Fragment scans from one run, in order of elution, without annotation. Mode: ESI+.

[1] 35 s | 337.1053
vs (>50%): m/z 337.105
m (4-15%): m/z 120.082,124.073,127.086,130.067,155.087,161.027,177.002,187.096,207.952,214.127,243.025,243.094,281.787,293.153,294.228,334.180,335.092

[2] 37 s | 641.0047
vs (>50%): m/z 641.008
s (15-50%): m/z 277.130,298.101,410.117,454.182,541.998,562.005,579.108,601.964,602.024,631.504,639.312
m (4-15%): m/z 243.970,274.067,306.037,360.850,440.217,541.957

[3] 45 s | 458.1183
vs (>50%): m/z 259.078,299.075,458.121
s (15-50%): m/z 140.072,184.005,210.084,258.977,264.016,281.067,285.061,286.916,321.079,336.874,409.050,411.204,455.221
m (4-15%): m/z 149.025,267.032

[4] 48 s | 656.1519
vs (>50%): m/z 656.156
m (4-15%): m/z 98.855,167.995,191.002,194.126,211.022,225.011,235.014,241.008,243.021,310.947,371.037,381.051,429.011,440.537,498.213,512.104,636.007

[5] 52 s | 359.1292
vs (>50%): m/z 83.084
s (15-50%): m/z 311.037
m (4-15%): m/z 82.992,84.090,117.947,151.008,177.992,180.067,188.996,236.944,242.143,259.034,269.932,293.025,314.074,317.994,350.027,357.079

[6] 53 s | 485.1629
vs (>50%): m/z 485.166
m (4-15%): m/z 171.959,172.981,217.123,267.059,268.938,339.898,361.017,381.082,394.119,405.709,441.221,464.563,482.158,482.666,483.140
w (<4%): m/z 133.052,339.221

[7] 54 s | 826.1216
vs (>50%): m/z 622.029
s (15-50%): m/z 205.095,623.037
m (4-15%): m/z 144.081,146.059,188.068,206.101,393.977,455.974,477.986,540.007,644.007
w (<4%): m/z 118.065,290.936,456.218,510.048,528.074,644.999

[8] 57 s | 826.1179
vs (>50%): m/z 622.029
s (15-50%): m/z 188.070,205.097
m (4-15%): m/z 205.072,501.127,540.009,623.037,644.008
w (<4%): m/z 146.055,189.077,206.053,210.080,245.934,287.971,351.961,373.081,557.884,624.036

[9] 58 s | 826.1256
vs (>50%): m/z 622.030
s (15-50%): m/z 188.070,205.096,623.033
m (4-15%): m/z 146.058,190.080,206.103,245.940,393.970,455.996,540.007,558.027
w (<4%): m/z 115.045,475.993,501.143,554.055,624.027,643.979

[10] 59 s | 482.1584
vs (>50%): m/z 88.039,129.054,143.996,147.065,187.049,215.026,295.046,335.984,355.079,373.080,374.088
s (15-50%): m/z 127.040,137.055,146.060,266.115,270.924,405.724,467.035

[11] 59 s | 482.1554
vs (>50%): m/z 85.030,129.056,147.065,339.102,373.086,482.162
s (15-50%): m/z 147.013,155.075,161.996,167.118,169.133,187.040,199.095,219.006,260.071,309.110,372.104,405.131

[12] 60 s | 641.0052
vs (>50%): m/z 641.009
s (15-50%): m/z 212.141,244.927,290.987,324.146,347.036,374.973,387.250,458.127,459.157,480.025,485.181,501.128,518.010,520.030,582.023,602.020,622.034

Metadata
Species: Homo sapiens
Acquired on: impact
Preparation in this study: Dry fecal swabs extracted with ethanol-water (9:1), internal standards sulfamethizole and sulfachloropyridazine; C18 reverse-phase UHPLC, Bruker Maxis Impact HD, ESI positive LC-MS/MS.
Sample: clinical group: healthy; time: day 24; method: C18 reverse phase, ESI positive, Maxis Impact HD; extract: ethanol-water (9:1); material: feces
Data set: Malawi Legume Study
